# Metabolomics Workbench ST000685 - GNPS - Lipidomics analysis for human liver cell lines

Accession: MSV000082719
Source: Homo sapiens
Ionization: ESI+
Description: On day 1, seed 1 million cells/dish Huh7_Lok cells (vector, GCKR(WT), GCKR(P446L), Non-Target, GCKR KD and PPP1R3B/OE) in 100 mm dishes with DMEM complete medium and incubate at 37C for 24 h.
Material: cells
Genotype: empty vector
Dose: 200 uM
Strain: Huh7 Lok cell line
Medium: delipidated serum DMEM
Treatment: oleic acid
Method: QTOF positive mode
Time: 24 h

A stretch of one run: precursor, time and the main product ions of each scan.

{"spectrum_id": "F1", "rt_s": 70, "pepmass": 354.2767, "ms2": [[59.0530, 84], [88.1129, 999], [103.0782, 36], [271.1624, 180], [319.2638, 32], [322.2527, 49], [337.2299, 33], [337.2720, 200], [337.3089, 50], [354.2739, 825]]}

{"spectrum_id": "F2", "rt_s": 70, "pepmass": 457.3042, "ms2": [[59.0629, 312], [337.2059, 55], [374.9374, 52], [374.9747, 34], [397.1839, 35], [397.2283, 66], [399.2542, 52], [439.3072, 30], [440.2824, 22], [457.3047, 999]]}

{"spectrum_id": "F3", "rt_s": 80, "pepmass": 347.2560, "ms2": [[98.9820, 38], [149.0232, 28], [220.9742, 40], [287.1989, 27], [306.1365, 194], [324.1484, 29], [330.2214, 35], [330.2640, 29], [331.0005, 43], [347.2564, 999]]}

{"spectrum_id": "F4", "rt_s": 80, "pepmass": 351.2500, "ms2": [[56.9661, 16], [98.9837, 47], [245.1592, 15], [290.2403, 32], [291.1633, 999], [309.1729, 263], [319.2225, 28], [327.1869, 19], [333.2742, 15], [351.2494, 551]]}

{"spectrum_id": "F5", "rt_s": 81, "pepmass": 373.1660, "ms2": [[271.9387, 44], [286.8856, 19], [291.1632, 297], [309.1743, 92], [324.2617, 29], [331.1520, 20], [355.2599, 17], [356.1188, 22], [356.2689, 17], [373.1653, 999]]}

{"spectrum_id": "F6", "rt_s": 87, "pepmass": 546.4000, "ms2": [[133.0850, 58], [184.0725, 325], [247.2050, 39], [291.2334, 82], [335.2561, 30], [403.2351, 106], [426.1582, 38], [528.3466, 38], [529.3724, 371], [546.3990, 999]]}

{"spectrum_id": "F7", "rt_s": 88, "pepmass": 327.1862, "ms2": [[98.9840, 436], [152.0604, 173], [174.9910, 219], [215.0236, 173], [251.0003, 163], [251.0435, 98], [267.1630, 999], [285.1726, 435], [295.2255, 129], [327.1857, 361]]}

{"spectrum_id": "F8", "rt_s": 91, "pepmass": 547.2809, "ms2": [[59.0621, 103], [119.0848, 68], [125.0001, 37], [184.0716, 999], [185.0749, 257], [383.1400, 52], [404.2348, 55], [529.3479, 80], [530.3753, 195], [547.2791, 499]]}

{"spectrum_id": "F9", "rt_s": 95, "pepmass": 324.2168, "ms2": [[81.0688, 63], [149.0235, 999], [205.0824, 348], [279.1580, 377], [279.1773, 174], [283.2237, 234], [289.2088, 118]]}

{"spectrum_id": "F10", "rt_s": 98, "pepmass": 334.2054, "ms2": [[91.0547, 17], [219.1739, 60], [240.2659, 16], [241.2678, 39], [242.2717, 36], [293.1788, 999], [311.1891, 320], [325.2075, 16], [329.2014, 17], [334.2022, 35]]}

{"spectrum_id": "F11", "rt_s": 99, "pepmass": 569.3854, "ms2": [[146.9814, 56], [364.2930, 26], [385.2675, 10], [386.2737, 39], [509.2615, 40], [510.2660, 340], [539.3099, 14], [539.8127, 10], [567.5583, 23], [569.3823, 999]]}

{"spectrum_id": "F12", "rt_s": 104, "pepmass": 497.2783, "ms2": [[104.1068, 153], [105.1098, 38], [124.9983, 47], [184.0722, 732], [185.0757, 208], [314.2751, 26], [420.2567, 24], [441.2179, 113], [479.3305, 282], [497.2775, 999]]}

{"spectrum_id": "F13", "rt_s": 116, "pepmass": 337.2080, "ms2": [[59.0637, 273], [89.0631, 65], [149.0941, 42], [170.9981, 34], [216.9521, 38], [305.2417, 60], [319.1952, 359], [319.2324, 46], [320.2878, 276], [337.2084, 999]]}

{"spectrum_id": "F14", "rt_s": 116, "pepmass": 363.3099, "ms2": [[57.0720, 105], [107.0527, 64], [149.0249, 75], [152.0598, 152], [153.0686, 86], [195.1197, 65], [251.0472, 999], [303.2184, 374], [321.2279, 194], [322.1984, 111]]}

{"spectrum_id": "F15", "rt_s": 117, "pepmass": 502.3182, "ms2": [[133.1012, 95], [149.0961, 44], [189.1167, 33], [339.2903, 141], [401.1940, 42], [441.2357, 171], [443.2532, 234], [459.2469, 999], [485.2886, 205], [502.3253, 306]]}

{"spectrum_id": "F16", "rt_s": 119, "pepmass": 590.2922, "ms2": [[104.1073, 56], [146.9804, 28], [327.2914, 62], [449.3233, 32], [451.2197, 12], [473.2635, 562], [532.3388, 999], [573.3979, 20], [588.3725, 14], [590.2968, 984]]}

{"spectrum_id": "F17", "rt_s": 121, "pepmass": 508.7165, "ms2": [[375.1804, 171], [389.1982, 349], [449.2043, 999], [451.2209, 751], [478.2780, 129]]}

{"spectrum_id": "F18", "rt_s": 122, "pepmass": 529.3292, "ms2": [[104.1071, 98], [162.9468, 31], [327.2877, 31], [445.2010, 55], [463.2135, 29], [489.2285, 27], [492.2775, 60], [492.3454, 151], [499.7905, 66], [529.3280, 999]]}

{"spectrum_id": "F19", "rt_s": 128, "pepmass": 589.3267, "ms2": [[59.0625, 114], [311.2591, 55], [442.3241, 30], [507.1984, 58], [531.2815, 20], [554.3858, 20], [572.3762, 18], [572.4155, 23], [587.4152, 18], [589.3270, 999]]}

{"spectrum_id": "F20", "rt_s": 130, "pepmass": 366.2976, "ms2": [[88.1131, 470], [137.1313, 8], [203.0520, 23], [275.2121, 24], [301.2119, 15], [306.2485, 12], [349.2613, 53], [366.2981, 999]]}

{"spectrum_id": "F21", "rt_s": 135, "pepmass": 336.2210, "ms2": [[225.1144, 13], [295.1940, 999], [313.2042, 403], [319.2999, 26], [331.2136, 47], [336.2253, 37]]}

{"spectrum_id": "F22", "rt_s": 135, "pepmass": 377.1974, "ms2": [[195.1208, 12], [235.0655, 20], [256.9653, 76], [274.9725, 30], [295.1937, 999], [313.2045, 394], [331.2154, 71], [336.2211, 52], [354.2213, 12], [377.1966, 477]]}

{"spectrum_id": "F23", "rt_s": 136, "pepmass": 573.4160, "ms2": [[217.0573, 14], [235.0676, 14], [261.0408, 6], [279.0619, 6], [453.1834, 155], [471.1944, 79], [513.2437, 23], [513.2786, 12], [517.1965, 6], [573.4158, 999]]}

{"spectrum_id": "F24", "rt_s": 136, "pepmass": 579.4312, "ms2": [[295.1919, 17], [301.1401, 490], [301.2105, 759], [433.2936, 36], [438.3278, 43], [519.2109, 50], [519.3427, 22], [579.4342, 999]]}

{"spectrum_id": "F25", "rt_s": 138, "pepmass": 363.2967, "ms2": [[95.0873, 50], [131.0820, 26], [149.0318, 45], [170.9940, 19], [207.2096, 24], [303.2323, 452], [321.2415, 118], [322.2665, 93], [345.2081, 101], [363.2951, 999]]}

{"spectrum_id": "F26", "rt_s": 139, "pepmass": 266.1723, "ms2": [[59.0500, 22], [121.0298, 31], [122.0295, 42], [149.0217, 464], [150.0255, 608], [231.1579, 58], [249.1715, 15], [266.1705, 999]]}

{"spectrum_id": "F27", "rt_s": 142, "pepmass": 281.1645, "ms2": [[122.0316, 46], [123.0342, 38], [149.0223, 535], [150.0253, 691], [151.0274, 999], [206.0890, 39], [207.0894, 125], [263.2418, 20], [263.2738, 20], [281.1661, 144]]}

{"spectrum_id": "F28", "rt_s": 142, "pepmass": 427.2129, "ms2": [[59.0589, 10], [307.2261, 40], [324.3302, 121], [325.2423, 43], [326.2078, 45], [345.2110, 71], [363.2203, 24], [367.1973, 12], [367.2878, 20], [427.2121, 999]]}

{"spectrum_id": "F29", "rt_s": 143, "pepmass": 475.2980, "ms2": [[251.0438, 177], [295.1944, 144], [307.1100, 148], [307.1318, 53], [363.1722, 442], [415.2295, 41], [419.2236, 41], [419.2428, 108], [457.3236, 43], [475.3050, 999]]}

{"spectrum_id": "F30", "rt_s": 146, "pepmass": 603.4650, "ms2": [[320.1832, 11], [321.2101, 999], [339.2201, 287], [462.3375, 11], [542.2194, 14], [603.4661, 835]]}

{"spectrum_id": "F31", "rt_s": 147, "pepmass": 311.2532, "ms2": [[73.0791, 35], [136.9293, 33], [251.0524, 18], [279.2291, 19], [281.2926, 28], [282.2798, 473], [293.2361, 19], [293.2989, 24], [294.2738, 24], [311.2543, 999]]}

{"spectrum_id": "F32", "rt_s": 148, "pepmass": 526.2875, "ms2": [[104.1071, 8], [167.9788, 48], [184.0725, 26], [185.0757, 11], [186.0776, 8], [465.2357, 546], [483.2475, 18], [508.3679, 16], [524.6036, 8], [526.2891, 999]]}

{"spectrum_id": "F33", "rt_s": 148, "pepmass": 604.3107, "ms2": [[104.1067, 52], [321.2106, 587], [322.2135, 560], [339.2221, 192], [340.2253, 143], [341.3073, 52], [463.3413, 77], [487.2801, 618], [546.3522, 957], [604.3118, 999]]}

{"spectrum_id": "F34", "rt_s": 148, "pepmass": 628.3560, "ms2": [[104.1063, 55], [262.0818, 24], [362.0865, 39], [465.2350, 263], [487.2779, 385], [487.3327, 37], [546.3527, 999], [568.3407, 177], [611.4743, 41], [628.3565, 884]]}

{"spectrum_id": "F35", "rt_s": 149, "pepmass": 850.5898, "ms2": [[104.1071, 15], [465.2342, 175], [487.2811, 128], [546.3522, 534], [568.3339, 72], [667.4583, 46], [709.4691, 14], [791.4445, 64], [847.8506, 10], [850.5919, 999]]}

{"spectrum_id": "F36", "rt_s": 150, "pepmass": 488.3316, "ms2": [[161.0168, 51], [179.0291, 83], [310.3096, 34], [313.2738, 17], [327.2278, 18], [341.3029, 163], [365.3298, 58], [427.2787, 533], [445.2885, 598], [488.3322, 999]]}

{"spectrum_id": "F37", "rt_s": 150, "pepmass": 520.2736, "ms2": [[136.9305, 34], [192.9582, 53], [459.2175, 253], [460.2295, 36], [476.3818, 29], [477.2271, 246], [479.2004, 77], [489.7508, 35], [497.2037, 32], [520.2762, 999]]}

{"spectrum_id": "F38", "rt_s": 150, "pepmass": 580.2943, "ms2": [[302.1407, 32], [403.1914, 28], [439.3412, 209], [459.2180, 540], [477.2287, 251], [519.1740, 62], [519.2371, 85], [520.2689, 999], [538.2814, 74], [580.2877, 210]]}

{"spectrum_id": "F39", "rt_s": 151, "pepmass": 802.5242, "ms2": [[459.2180, 205], [464.2410, 22], [477.2285, 125], [520.2707, 720], [660.2867, 43], [701.4351, 44], [741.4725, 294], [742.4749, 47], [784.4836, 32], [802.5263, 999]]}

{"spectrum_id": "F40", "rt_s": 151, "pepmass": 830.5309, "ms2": [[184.0734, 45], [339.2902, 30], [465.2340, 23], [526.2847, 179], [645.5021, 16], [770.4433, 43], [771.4288, 13], [800.4231, 17], [812.4954, 22], [830.5341, 999]]}

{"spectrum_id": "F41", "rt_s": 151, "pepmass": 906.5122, "ms2": [[184.0710, 42], [296.9403, 55], [519.1735, 82], [624.2534, 117], [660.2709, 33], [723.4475, 69], [846.4883, 582], [846.5623, 37], [847.4556, 62], [906.5017, 999]]}

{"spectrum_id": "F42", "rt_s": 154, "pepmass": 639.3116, "ms2": [[337.0235, 21], [338.0272, 26], [394.0895, 28], [395.0918, 25], [471.1238, 23], [526.1827, 53], [527.1859, 147], [582.2459, 136], [583.2490, 547], [639.3120, 999]]}

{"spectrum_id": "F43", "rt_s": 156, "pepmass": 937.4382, "ms2": [[300.2910, 14], [301.1409, 380], [659.2868, 999], [937.4380, 930]]}

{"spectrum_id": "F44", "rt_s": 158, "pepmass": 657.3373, "ms2": [[528.1893, 51], [581.2422, 114], [582.2481, 95], [583.2494, 109], [584.2517, 308], [637.3067, 283], [638.3090, 311], [639.3119, 74], [640.3137, 999], [657.3292, 361]]}

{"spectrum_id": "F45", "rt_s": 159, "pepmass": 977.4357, "ms2": [[659.2886, 999], [659.7891, 25], [660.2917, 172], [977.4382, 710]]}

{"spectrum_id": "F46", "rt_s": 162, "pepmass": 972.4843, "ms2": [[525.1786, 17], [581.2426, 143], [582.2466, 17], [637.3058, 999], [638.3093, 191], [654.3320, 250], [655.3363, 44], [972.4841, 167]]}

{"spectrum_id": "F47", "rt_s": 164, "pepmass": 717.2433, "ms2": [[659.2869, 999], [717.2453, 527]]}

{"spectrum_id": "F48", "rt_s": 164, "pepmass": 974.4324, "ms2": [[338.2980, 56], [581.2460, 107], [637.3034, 999], [639.3151, 55], [654.3274, 211], [659.2873, 626], [660.2939, 52], [661.3156, 63], [966.4592, 56], [974.4258, 222]]}

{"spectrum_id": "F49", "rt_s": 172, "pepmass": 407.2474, "ms2": [[155.0080, 21], [237.1660, 11], [347.2261, 999], [365.2399, 141], [407.2423, 43]]}

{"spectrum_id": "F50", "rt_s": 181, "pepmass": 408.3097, "ms2": [[81.0190, 129], [178.1189, 78], [206.1502, 94], [221.1736, 726], [248.1615, 73], [250.1771, 999], [266.1721, 380], [362.3024, 279], [406.2914, 190], [408.3071, 770]]}

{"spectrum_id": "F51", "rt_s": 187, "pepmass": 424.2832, "ms2": [[237.1470, 129], [239.1492, 60], [266.1548, 85], [323.2244, 999], [341.2340, 362], [364.2482, 47], [364.2728, 63], [371.2977, 96], [383.2478, 69], [424.2808, 302]]}

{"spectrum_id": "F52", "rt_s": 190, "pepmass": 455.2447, "ms2": [[233.1544, 11], [321.2112, 19], [339.2209, 11], [369.2361, 29], [373.2414, 27], [395.1054, 15], [395.2338, 47], [413.2684, 18], [414.2714, 100], [455.2442, 999]]}

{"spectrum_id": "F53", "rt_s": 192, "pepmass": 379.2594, "ms2": [[71.0881, 8], [123.0793, 5], [232.0727, 25], [250.0888, 7], [258.9711, 15], [338.2012, 34], [361.3094, 18], [362.3381, 9], [379.2575, 999]]}

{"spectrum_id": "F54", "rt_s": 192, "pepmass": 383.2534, "ms2": [[147.1153, 22], [273.2578, 92], [291.2666, 123], [301.1391, 158], [323.2241, 999], [341.2348, 362], [359.2458, 29], [365.3057, 62], [365.3271, 41], [383.2526, 393]]}

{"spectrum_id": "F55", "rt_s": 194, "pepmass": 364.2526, "ms2": [[57.0714, 81], [253.2523, 83], [254.2513, 67], [255.2593, 177], [323.2260, 794], [327.2905, 115], [328.2922, 62], [329.2964, 999], [341.2356, 240], [347.3064, 599]]}

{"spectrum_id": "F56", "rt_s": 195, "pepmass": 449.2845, "ms2": [[104.9946, 105], [137.0215, 14], [315.2289, 29], [367.2833, 999], [389.1543, 24], [389.2609, 281], [407.2520, 32], [449.2865, 328]]}

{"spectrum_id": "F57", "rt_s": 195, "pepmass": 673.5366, "ms2": [[329.2432, 999], [347.2482, 27], [367.2813, 158], [389.2629, 42], [613.5088, 38], [655.4967, 16], [673.5355, 628]]}

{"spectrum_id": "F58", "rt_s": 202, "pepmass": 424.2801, "ms2": [[223.1335, 63], [237.1486, 445], [266.1523, 77], [323.2283, 313], [341.2391, 203], [364.2155, 268], [364.2412, 82], [383.2950, 129], [407.3376, 66], [424.2812, 999]]}

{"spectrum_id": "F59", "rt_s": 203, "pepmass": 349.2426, "ms2": [[56.9655, 6], [153.0228, 10], [167.0354, 8], [272.9831, 7], [282.2762, 24], [331.9433, 18], [349.2403, 999]]}

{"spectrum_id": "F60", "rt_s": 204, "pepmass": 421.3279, "ms2": [[112.9984, 56], [169.0249, 322], [256.9618, 29], [256.9988, 37], [274.9734, 19], [275.0099, 62], [326.0410, 41], [338.9659, 55], [355.2573, 85], [421.3281, 999]]}
